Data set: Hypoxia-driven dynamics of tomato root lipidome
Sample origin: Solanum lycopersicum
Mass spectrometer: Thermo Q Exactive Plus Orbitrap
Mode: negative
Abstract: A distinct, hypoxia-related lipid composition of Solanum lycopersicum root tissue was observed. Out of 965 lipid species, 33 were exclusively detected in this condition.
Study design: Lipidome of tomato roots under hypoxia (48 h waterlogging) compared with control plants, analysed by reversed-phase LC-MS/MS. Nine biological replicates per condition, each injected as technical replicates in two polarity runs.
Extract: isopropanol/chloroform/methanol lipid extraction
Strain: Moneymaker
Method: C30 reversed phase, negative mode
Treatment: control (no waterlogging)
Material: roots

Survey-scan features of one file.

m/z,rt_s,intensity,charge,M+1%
305.1167,55,4.6e5,-,-
134.0460,55,3.6e5,-,-
305.0689,55,2.7e5,-,-
215.0048,55,2.7e5,-,-
337.1237,55,2.5e5,-,-
255.0910,55,2.3e5,-,-
253.0850,55,2.2e5,-,-
202.8916,55,2.2e5,-,-
329.1526,55,2.2e5,-,-
247.1188,55,2.0e5,-,-
115.0023,55,1.5e5,-,-
326.7553,57,8.8e5,-,-
335.1268,57,7.6e5,-,-
217.1079,57,7.0e5,-,-
147.0653,57,4.9e5,-,-
145.0397,57,4.9e5,-,-
129.9617,57,3.6e5,-,-
131.0338,57,3.5e5,-,-
333.1003,57,3.3e5,-,-
286.8537,57,1.9e5,-,-
181.0710,58,8.6e5,-,-
260.8766,58,6.9e5,-,-
239.0772,58,6.6e5,-,-
289.1296,58,6.6e5,-,-
321.1464,58,6.1e5,-,-
235.0547,58,5.5e5,-,-
315.1452,58,4.8e5,-,-
297.1347,58,4.7e5,-,-
327.1454,58,4.4e5,-,-
301.1295,58,4.1e5,-,-
234.0701,58,4.0e5,-,-
183.8593,58,4.0e5,-,-
227.0922,58,3.7e5,-,-
186.1129,58,3.4e5,-,-
243.1237,58,3.4e5,-,-
225.0614,58,3.3e5,-,-
231.0872,58,3.1e5,-,-
249.0615,58,3.0e5,-,-
278.0884,58,2.9e5,-,-
186.8542,58,2.4e5,-,-
249.0338,58,2.0e5,-,-
102.9097,60,8.3e5,-,-
225.0716,60,8.0e5,-,-
345.1562,60,7.8e5,-,-
283.1553,60,7.0e5,-,-
149.0234,60,6.6e5,-,-
177.0120,60,6.5e5,-,-
281.0458,60,6.2e5,-,-
266.0431,60,5.8e5,-,-
228.1603,60,5.6e5,-,-
285.1348,60,5.5e5,-,-
373.1875,60,4.1e5,-,-
383.2080,60,4.1e5,-,-
172.0971,60,3.8e5,-,-
245.1032,60,3.8e5,-,-
281.1399,60,3.5e5,-,-
267.1241,60,3.5e5,-,-
285.1710,60,3.4e5,-,-
257.1032,60,3.3e5,-,-
309.1196,60,3.2e5,-,-
351.1822,60,2.5e5,-,-
248.0388,61,8.5e5,-,-
354.8442,61,8.3e5,3,90
144.0444,61,7.9e5,-,-
311.8721,61,7.8e5,-,-
161.0254,61,6.6e5,-,-
352.8474,61,6.2e5,-,-
274.9629,61,5.5e5,-,-
299.0265,61,5.4e5,-,-
204.9183,61,5.3e5,-,-
130.9430,61,5.1e5,-,-
337.1509,61,4.7e5,-,-
177.0549,61,4.6e5,-,-
611.2562,61,4.4e5,-,-
171.0654,61,4.4e5,-,-
115.0388,61,4.2e5,-,-
213.1129,61,3.8e5,-,-
225.0073,61,3.6e5,-,-
203.1284,61,3.5e5,-,-
175.0968,61,3.4e5,-,-
231.1237,61,3.3e5,-,-
347.1721,61,3.2e5,-,-
343.2128,61,3.0e5,-,-
344.8142,61,2.9e5,-,-
315.0813,61,2.6e5,-,-
225.1130,61,2.6e5,-,-
168.0293,61,2.4e5,-,-
481.2294,63,8.4e5,-,-
171.1017,63,8.0e5,-,-
441.2498,63,7.8e5,-,-
429.1855,63,7.6e5,-,-
397.2234,63,6.8e5,-,-
389.1543,63,6.7e5,-,-
143.0703,63,6.5e5,-,-
356.8425,63,5.7e5,-,-
241.0870,63,5.4e5,-,-
197.0198,63,5.1e5,-,-
327.1816,63,5.0e5,-,-
401.1542,63,4.9e5,-,-
415.2350,63,4.8e5,-,-
311.1505,63,4.6e5,-,-
407.1287,63,4.4e5,-,-
197.0814,63,4.3e5,-,-
317.0969,63,4.3e5,-,-
271.1553,63,4.2e5,-,-
165.0549,63,4.1e5,-,-
429.2496,63,4.1e5,-,-
189.1126,63,4.1e5,-,-
292.0112,63,4.0e5,-,-
251.1288,63,3.9e5,-,-
371.2078,63,3.8e5,-,-
415.1700,63,3.6e5,-,-
407.2446,63,3.5e5,-,-
359.1074,63,3.4e5,-,-
346.1596,63,3.4e5,-,-
423.2392,63,3.4e5,-,-
147.0553,63,3.3e5,-,-
325.1659,63,3.1e5,-,-
341.1972,63,3.1e5,-,-
373.1229,63,3.0e5,-,-
245.0754,63,2.9e5,-,-
387.1387,63,2.9e5,-,-
181.0862,63,2.5e5,-,-
395.2044,65,8.8e5,-,-
361.1233,65,7.6e5,-,-
355.2131,65,7.5e5,-,-
387.1753,65,7.3e5,-,-
323.8994,65,6.9e5,-,-
239.0871,65,6.8e5,-,-
297.1708,65,6.4e5,-,-
215.1286,65,5.6e5,-,-
255.1239,65,5.6e5,-,-
371.1438,65,5.6e5,-,-
217.0438,65,5.5e5,-,-
230.9812,65,5.4e5,-,-
459.2605,65,5.0e5,-,-
115.0751,65,4.9e5,-,-
353.1974,65,4.8e5,-,-
351.2181,65,4.3e5,-,-
379.0339,65,4.1e5,-,-
323.1867,65,4.0e5,-,-
419.0113,65,3.1e5,-,-
332.1438,65,2.8e5,-,-
385.2236,65,2.6e5,-,-
241.1444,66,6.6e5,-,-
311.1868,66,5.7e5,-,-
307.1917,66,5.5e5,-,-
178.0201,66,4.5e5,-,-
257.1395,66,4.5e5,-,-
317.1607,66,4.3e5,-,-
427.1699,66,4.0e5,-,-
199.1334,66,3.8e5,-,-
169.9697,66,3.2e5,-,-
385.1598,66,2.4e5,-,-
166.0499,68,8.6e5,-,-
287.1504,68,8.6e5,-,-
403.1696,68,7.5e5,-,-
325.2023,68,7.4e5,-,-
237.0702,68,7.1e5,-,-
388.2067,68,6.9e5,-,-
261.0704,68,6.5e5,-,-
139.1117,68,6.1e5,-,-
346.2027,68,6.1e5,-,-
281.0764,68,5.6e5,-,-
421.2084,68,5.3e5,-,-
411.1754,68,5.2e5,-,-
185.1176,68,5.0e5,-,-
373.1595,68,4.9e5,-,-
513.2434,68,4.4e5,-,-
461.2761,68,4.2e5,-,-
303.1452,68,3.8e5,-,-
543.2513,68,3.7e5,-,-
437.2169,68,3.4e5,-,-
315.1817,68,3.4e5,-,-
413.2547,68,3.1e5,-,-
163.0274,68,2.4e5,-,-
225.1493,68,2.0e5,-,-
402.2223,69,7.9e5,-,-
455.1653,69,7.2e5,-,-
380.1011,69,7.2e5,-,-
266.0050,69,6.8e5,-,-
243.1601,69,6.5e5,-,-
355.1489,69,5.2e5,-,-
285.2074,69,4.4e5,-,-
310.0118,69,4.0e5,-,-
213.1492,69,3.8e5,-,-
511.2774,69,3.8e5,-,-
457.2170,69,3.7e5,-,-
441.2223,69,3.7e5,-,-
356.2077,69,3.6e5,-,-
379.2153,69,3.5e5,-,-
459.1964,69,3.5e5,-,-
335.1869,69,3.4e5,-,-
504.1887,69,3.2e5,-,-
437.1907,69,2.9e5,-,-
209.1542,69,2.8e5,-,-
313.2024,69,2.7e5,-,-
491.3019,69,2.5e5,-,-
495.2324,69,2.3e5,-,-
397.1596,69,2.2e5,-,-
